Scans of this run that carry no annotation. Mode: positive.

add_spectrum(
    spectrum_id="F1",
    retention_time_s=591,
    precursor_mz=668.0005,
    MZ=[623.033, 622.126, 622.026, 608.781, 540.005, 475.985, 455.977, 418.045, 329.961, 306.867],
    y=[18, 6, 100, 5, 12, 6, 4, 5, 5, 5]
)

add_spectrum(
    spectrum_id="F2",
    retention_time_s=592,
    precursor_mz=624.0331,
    MZ=[622.028, 558.015, 540.005, 477.988, 475.992],
    y=[100, 4, 12, 5, 3]
)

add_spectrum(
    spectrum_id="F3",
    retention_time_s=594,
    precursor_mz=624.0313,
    MZ=[622.029, 558.014, 540.004, 477.988, 393.970],
    y=[100, 4, 11, 4, 4]
)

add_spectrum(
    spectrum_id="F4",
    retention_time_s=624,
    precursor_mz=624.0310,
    MZ=[622.028, 558.015, 540.004, 477.988, 475.991, 455.986, 393.969],
    y=[100, 6, 15, 6, 4, 3, 4]
)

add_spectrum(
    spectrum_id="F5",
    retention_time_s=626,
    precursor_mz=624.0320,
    MZ=[622.029, 558.015, 540.004, 477.988, 475.991, 455.986, 393.969],
    y=[100, 5, 13, 5, 3, 4, 4]
)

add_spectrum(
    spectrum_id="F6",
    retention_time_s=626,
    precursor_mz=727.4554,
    MZ=[727.460, 642.856, 527.338, 524.380, 485.662, 421.797, 277.189, 265.160, 235.128, 184.074],
    y=[100, 10, 11, 9, 10, 11, 11, 11, 9, 9]
)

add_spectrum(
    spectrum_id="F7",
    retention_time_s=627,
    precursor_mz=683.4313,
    MZ=[683.431, 622.043, 555.840, 454.902, 370.778, 359.159, 339.178, 332.185, 315.189, 248.206],
    y=[100, 6, 6, 6, 8, 6, 6, 7, 7, 6]
)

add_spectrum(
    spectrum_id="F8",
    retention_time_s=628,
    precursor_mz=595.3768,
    MZ=[595.377, 509.271, 504.074, 384.682, 301.138, 232.997, 222.961, 216.046, 199.096, 173.005],
    y=[100, 4, 4, 4, 4, 4, 4, 4, 4, 4]
)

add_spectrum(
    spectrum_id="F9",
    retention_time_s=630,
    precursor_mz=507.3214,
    MZ=[507.320, 327.036, 302.060, 290.063, 267.207, 258.973, 239.957, 149.018, 140.979, 121.063],
    y=[100, 11, 11, 11, 12, 15, 11, 12, 11, 11]
)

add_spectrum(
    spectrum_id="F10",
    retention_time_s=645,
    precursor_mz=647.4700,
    MZ=[647.472, 630.103, 622.046, 557.049, 382.994, 361.803, 350.159, 344.203, 265.178, 160.037],
    y=[100, 6, 5, 5, 5, 5, 5, 5, 5, 5]
)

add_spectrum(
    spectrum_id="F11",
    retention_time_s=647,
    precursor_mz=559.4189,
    MZ=[559.418, 536.147, 499.261, 407.754, 321.252, 320.995, 254.002, 153.099, 146.915, 115.965],
    y=[100, 7, 7, 9, 8, 8, 8, 7, 8, 8]
)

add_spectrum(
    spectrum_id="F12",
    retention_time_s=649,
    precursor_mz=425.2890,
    MZ=[425.290, 423.280, 381.250, 377.263, 324.330, 309.282, 236.070, 203.024, 189.019, 174.992],
    y=[100, 61, 67, 48, 45, 51, 47, 69, 62, 61]
)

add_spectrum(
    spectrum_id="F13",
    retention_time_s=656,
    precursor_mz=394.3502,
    MZ=[394.353, 229.162, 199.002, 189.006, 185.013, 184.987, 174.992, 173.011, 170.998, 134.099],
    y=[100, 21, 26, 32, 21, 20, 26, 31, 28, 28]
)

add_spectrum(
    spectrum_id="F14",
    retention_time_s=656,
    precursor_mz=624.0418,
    MZ=[622.039, 558.024, 540.013, 477.996, 475.999, 393.976],
    y=[100, 5, 12, 5, 3, 3]
)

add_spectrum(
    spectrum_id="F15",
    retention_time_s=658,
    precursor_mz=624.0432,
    MZ=[622.038, 558.024, 540.012, 477.996, 475.999, 393.975],
    y=[100, 4, 15, 5, 4, 3]
)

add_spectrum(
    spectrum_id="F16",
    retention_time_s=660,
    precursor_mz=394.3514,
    MZ=[394.352, 349.235, 324.273, 323.272, 309.094, 253.827, 185.014, 174.994, 157.021, 134.098],
    y=[100, 8, 7, 10, 7, 7, 9, 9, 7, 33]
)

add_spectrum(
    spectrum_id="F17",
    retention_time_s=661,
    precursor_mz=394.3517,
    MZ=[394.353, 349.236, 322.258, 313.173, 192.177, 191.011, 174.989, 151.007, 135.101, 134.099],
    y=[100, 5, 7, 7, 4, 6, 5, 4, 7, 28]
)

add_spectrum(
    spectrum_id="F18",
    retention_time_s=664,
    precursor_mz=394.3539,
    MZ=[394.354, 351.196, 323.266, 322.257, 315.166, 199.006, 189.009, 174.996, 135.102, 134.099],
    y=[100, 3, 7, 7, 3, 3, 5, 4, 3, 25]
)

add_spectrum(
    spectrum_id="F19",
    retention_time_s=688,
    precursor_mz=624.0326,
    MZ=[622.029, 558.015, 540.005, 477.988, 475.993, 455.986, 393.970],
    y=[100, 4, 12, 6, 4, 3, 3]
)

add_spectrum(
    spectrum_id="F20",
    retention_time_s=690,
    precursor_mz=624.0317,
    MZ=[622.029, 558.016, 540.005, 477.988, 475.992, 393.969],
    y=[100, 5, 11, 5, 4, 3]
)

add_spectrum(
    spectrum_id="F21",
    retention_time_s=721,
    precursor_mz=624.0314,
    MZ=[622.029, 558.014, 540.004, 477.987, 475.992, 455.986],
    y=[100, 4, 13, 5, 4, 3]
)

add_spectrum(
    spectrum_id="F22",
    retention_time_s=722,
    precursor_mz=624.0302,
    MZ=[622.028, 558.015, 540.004, 477.988, 393.969],
    y=[100, 4, 13, 5, 3]
)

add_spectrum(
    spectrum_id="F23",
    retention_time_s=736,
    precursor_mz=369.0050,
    MZ=[355.958, 351.951, 339.218, 332.003, 311.946, 280.814, 247.933, 227.923, 170.004, 120.978],
    y=[100, 68, 67, 74, 96, 69, 81, 62, 63, 68]
)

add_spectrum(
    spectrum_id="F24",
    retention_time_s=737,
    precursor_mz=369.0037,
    MZ=[355.948, 311.947, 307.989, 279.977, 270.001, 269.932, 251.926, 247.934, 243.938, 229.921],
    y=[55, 48, 43, 51, 44, 37, 51, 49, 66, 100]
)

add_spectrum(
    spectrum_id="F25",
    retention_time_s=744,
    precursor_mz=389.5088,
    MZ=[373.965, 355.954, 329.993, 308.985, 299.997, 297.993, 261.129, 208.976, 120.976, 86.003],
    y=[75, 78, 78, 86, 96, 100, 72, 75, 85, 75]
)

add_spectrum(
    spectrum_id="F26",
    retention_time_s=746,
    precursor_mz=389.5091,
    MZ=[351.963, 340.825, 304.797, 297.990, 289.944, 266.979, 246.923, 199.896, 130.000, 127.991],
    y=[100, 68, 82, 71, 75, 69, 86, 69, 72, 92]
)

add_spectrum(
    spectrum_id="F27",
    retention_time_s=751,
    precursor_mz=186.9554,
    MZ=[163.942, 145.929, 136.957, 129.895, 126.969, 118.941, 113.963, 104.931, 100.931, 97.970],
    y=[44, 17, 20, 17, 19, 52, 21, 16, 100, 57]
)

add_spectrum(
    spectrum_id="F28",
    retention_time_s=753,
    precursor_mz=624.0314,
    MZ=[622.029, 558.014, 540.004, 477.987, 475.992, 393.969],
    y=[100, 4, 12, 6, 3, 4]
)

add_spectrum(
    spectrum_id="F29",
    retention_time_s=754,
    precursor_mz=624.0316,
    MZ=[622.028, 558.013, 540.004, 477.987],
    y=[100, 4, 12, 6]
)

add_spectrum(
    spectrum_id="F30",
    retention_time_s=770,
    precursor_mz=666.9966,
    MZ=[624.026, 623.025, 622.028, 602.021, 558.014, 540.005, 455.978, 393.966, 384.825, 248.975],
    y=[5, 14, 100, 14, 6, 11, 5, 6, 5, 4]
)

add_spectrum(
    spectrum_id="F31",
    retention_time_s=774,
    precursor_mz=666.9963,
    MZ=[623.029, 622.027, 602.014, 566.599, 541.074, 539.998, 393.975, 384.396, 347.820, 291.948],
    y=[21, 100, 12, 5, 6, 23, 11, 5, 5, 7]
)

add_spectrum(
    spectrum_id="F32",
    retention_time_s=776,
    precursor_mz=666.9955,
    MZ=[624.028, 623.034, 622.026, 602.027, 558.005, 540.006, 536.248, 516.037, 334.413, 248.909],
    y=[5, 11, 100, 5, 6, 12, 5, 4, 4, 4]
)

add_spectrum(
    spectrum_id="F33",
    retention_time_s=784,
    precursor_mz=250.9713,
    MZ=[217.861, 210.963, 182.970, 176.075, 158.969, 133.970, 125.090, 115.959, 113.964, 105.066],
    y=[8, 10, 9, 10, 10, 11, 8, 100, 13, 8]
)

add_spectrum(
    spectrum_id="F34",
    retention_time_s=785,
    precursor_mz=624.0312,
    MZ=[622.029, 558.014, 540.004, 477.987, 475.992, 393.970],
    y=[100, 4, 13, 5, 4, 4]
)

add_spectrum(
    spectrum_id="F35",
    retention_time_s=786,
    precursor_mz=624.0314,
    MZ=[622.028, 558.014, 540.003, 477.987, 475.991, 393.969],
    y=[100, 4, 12, 5, 4, 3]
)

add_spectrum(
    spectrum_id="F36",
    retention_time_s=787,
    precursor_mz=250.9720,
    MZ=[208.953, 205.149, 190.902, 161.036, 144.864, 133.971, 123.948, 116.965, 115.959, 99.966],
    y=[7, 7, 7, 7, 9, 41, 8, 11, 100, 8]
)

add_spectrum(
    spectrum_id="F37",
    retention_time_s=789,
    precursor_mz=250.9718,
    MZ=[226.896, 204.861, 192.005, 184.968, 168.966, 141.938, 136.062, 133.968, 115.960, 96.042],
    y=[12, 10, 10, 12, 11, 10, 11, 27, 100, 11]
)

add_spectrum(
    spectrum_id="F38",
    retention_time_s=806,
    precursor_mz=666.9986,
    MZ=[623.029, 622.026, 602.020, 539.990, 515.906, 475.995, 455.985, 395.857, 300.993, 246.101],
    y=[27, 100, 8, 10, 7, 7, 10, 7, 7, 13]
)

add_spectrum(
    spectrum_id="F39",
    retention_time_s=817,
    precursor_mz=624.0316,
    MZ=[622.029, 558.014, 540.005, 477.987, 393.969],
    y=[100, 4, 11, 5, 4]
)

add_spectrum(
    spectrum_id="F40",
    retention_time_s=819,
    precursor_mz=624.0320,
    MZ=[622.029, 558.014, 540.004, 477.987, 475.991, 393.969],
    y=[100, 5, 13, 6, 3, 4]
)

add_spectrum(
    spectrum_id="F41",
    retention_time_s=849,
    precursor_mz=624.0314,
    MZ=[622.028, 558.014, 540.004, 477.987, 475.992, 455.985],
    y=[100, 4, 12, 5, 3, 3]
)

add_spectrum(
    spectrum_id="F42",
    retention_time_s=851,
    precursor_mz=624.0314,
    MZ=[622.029, 558.016, 540.004, 477.989, 475.992, 455.985, 393.970],
    y=[100, 4, 13, 5, 4, 3, 4]
)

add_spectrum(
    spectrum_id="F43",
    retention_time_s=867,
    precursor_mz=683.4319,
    MZ=[683.434, 622.026, 447.088, 445.832, 379.770, 358.756, 327.248, 208.950, 166.092, 148.962],
    y=[100, 6, 5, 6, 5, 5, 5, 5, 5, 5]
)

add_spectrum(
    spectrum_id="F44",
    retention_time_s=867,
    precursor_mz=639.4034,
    MZ=[639.407, 637.377, 491.872, 351.865, 301.152, 299.946, 293.233, 194.947, 140.076, 104.854],
    y=[100, 4, 4, 4, 4, 4, 5, 4, 5, 4]
)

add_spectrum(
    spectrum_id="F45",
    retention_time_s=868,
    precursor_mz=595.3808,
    MZ=[595.378, 520.087, 516.169, 440.093, 396.700, 335.134, 288.140, 268.948, 171.066, 163.114],
    y=[100, 4, 4, 4, 4, 6, 4, 4, 4, 5]
)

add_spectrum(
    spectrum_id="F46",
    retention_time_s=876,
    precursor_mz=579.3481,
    MZ=[579.348, 435.236, 409.973, 319.936, 301.139, 270.904, 243.076, 170.056, 165.087, 118.963],
    y=[100, 7, 6, 7, 9, 12, 8, 7, 5, 6]
)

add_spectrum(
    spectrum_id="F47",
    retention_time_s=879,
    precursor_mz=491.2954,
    MZ=[491.295, 474.729, 368.686, 365.154, 327.223, 227.088, 206.935, 203.036, 195.072, 56.929],
    y=[100, 12, 11, 12, 22, 12, 11, 14, 12, 15]
)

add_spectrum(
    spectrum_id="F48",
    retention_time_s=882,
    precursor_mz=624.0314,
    MZ=[622.029, 558.015, 540.005, 477.987, 475.993, 393.970],
    y=[100, 4, 13, 6, 3, 4]
)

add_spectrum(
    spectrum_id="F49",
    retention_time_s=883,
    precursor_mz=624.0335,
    MZ=[622.030, 558.017, 540.006, 477.989],
    y=[100, 4, 12, 5]
)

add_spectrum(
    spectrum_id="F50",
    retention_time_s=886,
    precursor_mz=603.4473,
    MZ=[603.447, 539.283, 491.229, 482.680, 381.290, 371.273, 341.303, 212.847, 167.041, 156.020],
    y=[100, 8, 7, 7, 8, 7, 9, 7, 8, 8]
)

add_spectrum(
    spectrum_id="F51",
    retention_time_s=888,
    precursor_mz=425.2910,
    MZ=[425.292, 315.282, 198.996, 185.014, 181.050, 177.010, 172.992, 157.018, 131.002, 99.971],
    y=[100, 11, 11, 19, 13, 15, 11, 12, 11, 9]
)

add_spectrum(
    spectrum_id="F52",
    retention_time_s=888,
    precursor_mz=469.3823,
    MZ=[469.380, 383.210, 295.129, 287.176, 255.129, 230.251, 199.003, 170.996, 169.054, 141.006],
    y=[87, 16, 16, 100, 15, 15, 16, 16, 19, 20]
)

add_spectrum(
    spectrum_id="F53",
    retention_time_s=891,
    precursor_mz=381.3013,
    MZ=[381.298, 379.298, 338.342, 249.255, 214.260, 169.064, 157.015, 140.985, 119.092, 95.092],
    y=[91, 100, 84, 86, 80, 75, 91, 67, 68, 67]
)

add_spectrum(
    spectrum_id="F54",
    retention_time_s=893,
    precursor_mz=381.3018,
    MZ=[242.284, 229.156, 214.254, 212.236, 195.190, 191.043, 189.045, 170.162, 143.965, 114.094],
    y=[57, 61, 100, 61, 72, 56, 61, 63, 56, 87]
)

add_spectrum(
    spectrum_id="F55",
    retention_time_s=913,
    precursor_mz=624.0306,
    MZ=[622.029, 558.016, 540.004, 477.989, 475.993, 393.971],
    y=[100, 5, 14, 5, 3, 3]
)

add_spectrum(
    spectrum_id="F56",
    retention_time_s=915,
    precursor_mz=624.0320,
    MZ=[622.029, 558.015, 540.005, 477.988, 475.993],
    y=[100, 5, 15, 6, 4]
)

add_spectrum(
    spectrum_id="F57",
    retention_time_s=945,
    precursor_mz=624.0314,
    MZ=[622.029, 558.016, 540.005, 477.989, 475.994, 455.986, 393.969],
    y=[100, 5, 14, 7, 4, 3, 4]
)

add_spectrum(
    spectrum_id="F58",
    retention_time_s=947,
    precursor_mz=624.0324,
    MZ=[622.029, 558.015, 540.004, 477.988, 455.985, 413.975],
    y=[100, 5, 14, 6, 3, 3]
)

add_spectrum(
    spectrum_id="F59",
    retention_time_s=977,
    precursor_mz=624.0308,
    MZ=[622.028, 558.014, 540.004, 477.987, 393.969],
    y=[100, 4, 13, 5, 3]
)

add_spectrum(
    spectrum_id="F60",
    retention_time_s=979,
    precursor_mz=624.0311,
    MZ=[622.028, 558.015, 540.004, 477.987, 475.991, 393.969],
    y=[100, 4, 12, 6, 4, 3]
)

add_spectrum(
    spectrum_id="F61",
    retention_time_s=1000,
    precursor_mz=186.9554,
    MZ=[163.943, 145.927, 144.922, 128.939, 118.944, 116.973, 116.925, 100.932, 98.959, 97.969],
    y=[17, 38, 19, 37, 61, 18, 18, 100, 17, 29]
)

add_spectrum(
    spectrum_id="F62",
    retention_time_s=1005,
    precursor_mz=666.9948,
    MZ=[624.027, 623.031, 622.027, 602.015, 558.016, 541.017, 540.003, 478.078, 393.962, 354.959],
    y=[5, 16, 100, 5, 10, 5, 12, 4, 5, 4]
)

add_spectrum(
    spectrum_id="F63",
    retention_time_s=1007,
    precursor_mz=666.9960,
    MZ=[623.029, 622.105, 622.027, 602.017, 558.009, 540.056, 540.004, 539.005, 476.966, 415.957],
    y=[15, 7, 100, 6, 6, 7, 12, 4, 4, 4]
)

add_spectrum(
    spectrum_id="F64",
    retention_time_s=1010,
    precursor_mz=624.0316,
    MZ=[622.029, 558.014, 540.004, 477.987, 475.991, 393.968],
    y=[100, 4, 12, 5, 3, 3]
)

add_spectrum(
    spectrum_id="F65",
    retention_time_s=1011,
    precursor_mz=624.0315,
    MZ=[622.029, 558.014, 540.004, 477.988, 393.970],
    y=[100, 4, 13, 6, 4]
)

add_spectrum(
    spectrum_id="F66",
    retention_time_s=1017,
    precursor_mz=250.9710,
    MZ=[190.189, 187.932, 175.909, 154.139, 133.971, 118.078, 117.960, 115.960, 114.977, 113.966],
    y=[10, 12, 11, 15, 47, 10, 15, 100, 10, 13]
)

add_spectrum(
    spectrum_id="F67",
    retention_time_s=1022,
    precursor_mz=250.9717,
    MZ=[217.917, 211.955, 210.228, 185.926, 177.915, 145.069, 133.968, 118.924, 116.961, 115.959],
    y=[13, 11, 11, 12, 11, 12, 29, 10, 19, 100]
)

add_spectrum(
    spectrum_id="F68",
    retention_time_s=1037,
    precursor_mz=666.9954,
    MZ=[657.507, 624.029, 623.028, 622.026, 602.010, 558.011, 540.000, 488.883, 477.991, 319.161],
    y=[8, 8, 22, 100, 8, 11, 9, 8, 11, 8]
)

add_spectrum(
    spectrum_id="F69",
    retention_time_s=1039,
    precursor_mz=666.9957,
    MZ=[624.025, 623.023, 622.024, 602.120, 602.021, 558.013, 540.991, 540.000, 477.986, 331.946],
    y=[8, 14, 100, 9, 22, 9, 9, 14, 10, 9]
)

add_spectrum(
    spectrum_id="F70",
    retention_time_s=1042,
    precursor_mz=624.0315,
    MZ=[622.029, 558.014, 540.004, 477.987],
    y=[100, 4, 11, 4]
)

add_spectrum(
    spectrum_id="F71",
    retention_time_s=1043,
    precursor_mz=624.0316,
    MZ=[622.029, 558.014, 540.004, 477.987, 393.968],
    y=[100, 4, 12, 5, 3]
)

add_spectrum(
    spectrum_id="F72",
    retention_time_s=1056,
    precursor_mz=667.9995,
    MZ=[623.023, 622.026, 558.014, 540.002, 507.973, 462.889, 434.899, 433.963, 400.999, 231.104],
    y=[13, 100, 10, 28, 11, 9, 9, 9, 9, 9]
)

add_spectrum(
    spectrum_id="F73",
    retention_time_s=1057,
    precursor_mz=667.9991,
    MZ=[624.038, 623.030, 622.159, 622.026, 545.146, 532.678, 430.900, 373.973, 168.803, 129.099],
    y=[8, 31, 8, 100, 7, 11, 8, 10, 8, 7]
)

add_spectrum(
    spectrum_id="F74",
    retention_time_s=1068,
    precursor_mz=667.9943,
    MZ=[623.030, 622.025, 540.008, 477.985, 415.971, 413.983, 354.169, 332.994, 186.938, 159.095],
    y=[15, 100, 9, 7, 13, 9, 7, 7, 8, 8]
)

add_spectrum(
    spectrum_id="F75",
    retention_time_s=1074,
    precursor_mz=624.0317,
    MZ=[622.028, 558.015, 540.004, 477.988, 475.992],
    y=[100, 4, 14, 4, 3]
)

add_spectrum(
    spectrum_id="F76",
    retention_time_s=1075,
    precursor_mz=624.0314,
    MZ=[622.029, 558.015, 540.004, 477.987, 475.991, 393.969],
    y=[100, 4, 12, 5, 3, 4]
)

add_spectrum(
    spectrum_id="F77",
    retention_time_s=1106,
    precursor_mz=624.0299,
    MZ=[622.029, 558.014, 540.005, 477.988, 475.994, 393.968],
    y=[100, 4, 11, 5, 3, 4]
)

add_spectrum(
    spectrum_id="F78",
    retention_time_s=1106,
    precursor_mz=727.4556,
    MZ=[727.456, 531.913, 493.809, 383.054, 351.001, 315.196, 256.054, 245.964, 173.154, 158.969],
    y=[100, 10, 11, 9, 10, 11, 11, 11, 14, 12]
)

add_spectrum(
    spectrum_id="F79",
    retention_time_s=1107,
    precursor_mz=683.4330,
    MZ=[683.430, 646.096, 622.036, 618.339, 542.403, 395.687, 388.763, 300.849, 238.064, 184.072],
    y=[100, 11, 9, 8, 10, 11, 9, 10, 9, 11]
)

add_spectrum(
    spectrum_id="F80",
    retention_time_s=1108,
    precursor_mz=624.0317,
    MZ=[622.029, 558.015, 540.004, 477.987, 475.992, 393.970],
    y=[100, 4, 13, 6, 3, 4]
)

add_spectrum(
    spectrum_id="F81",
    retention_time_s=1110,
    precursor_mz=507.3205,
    MZ=[507.321, 396.169, 301.139, 242.937, 240.937, 235.019, 179.010, 165.106, 114.093, 111.039],
    y=[100, 11, 16, 13, 10, 9, 10, 10, 10, 14]
)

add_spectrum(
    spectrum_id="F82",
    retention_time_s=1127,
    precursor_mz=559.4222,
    MZ=[559.423, 410.152, 404.264, 344.870, 336.822, 299.197, 254.000, 246.885, 232.127, 170.972],
    y=[100, 11, 10, 10, 12, 11, 10, 11, 11, 11]
)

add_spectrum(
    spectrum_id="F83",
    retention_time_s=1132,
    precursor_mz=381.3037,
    MZ=[381.306, 338.349, 321.323, 303.314, 177.172, 142.123, 140.991, 135.118, 111.123, 111.089],
    y=[63, 73, 43, 57, 39, 42, 45, 100, 59, 78]
)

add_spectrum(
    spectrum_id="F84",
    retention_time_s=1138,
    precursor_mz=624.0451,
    MZ=[622.042, 558.027, 540.016, 477.998, 476.005, 455.996, 393.977],
    y=[100, 5, 13, 7, 3, 3, 3]
)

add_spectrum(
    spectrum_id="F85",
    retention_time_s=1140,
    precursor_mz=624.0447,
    MZ=[622.042, 558.027, 540.016, 477.997, 476.002, 455.995, 393.978],
    y=[100, 5, 14, 6, 3, 3, 3]
)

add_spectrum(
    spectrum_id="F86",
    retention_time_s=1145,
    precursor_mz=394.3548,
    MZ=[394.354, 392.304, 323.264, 322.260, 313.170, 184.986, 160.989, 157.975, 135.102, 134.099],
    y=[100, 3, 4, 3, 4, 3, 3, 3, 4, 17]
)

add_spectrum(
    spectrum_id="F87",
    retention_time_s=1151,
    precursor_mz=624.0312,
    MZ=[624.032, 622.029, 558.014, 540.005, 477.987, 475.992, 393.969],
    y=[4, 100, 4, 14, 5, 3, 4]
)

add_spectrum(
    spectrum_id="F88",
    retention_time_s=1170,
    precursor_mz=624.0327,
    MZ=[622.029, 558.017, 540.005, 477.987, 475.991, 393.969],
    y=[100, 5, 13, 5, 4, 4]
)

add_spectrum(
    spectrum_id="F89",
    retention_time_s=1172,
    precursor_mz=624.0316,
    MZ=[622.029, 558.015, 540.004, 477.988, 475.993, 455.986, 413.975, 393.971],
    y=[100, 5, 16, 6, 4, 4, 3, 4]
)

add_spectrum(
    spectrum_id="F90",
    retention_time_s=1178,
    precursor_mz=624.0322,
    MZ=[622.029, 558.015, 540.005, 477.988, 475.991, 455.986, 393.969],
    y=[100, 5, 13, 5, 3, 4, 3]
)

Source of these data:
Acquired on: maXis
This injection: run type: blank; method: organic extract, maXis
Project: Human dataset
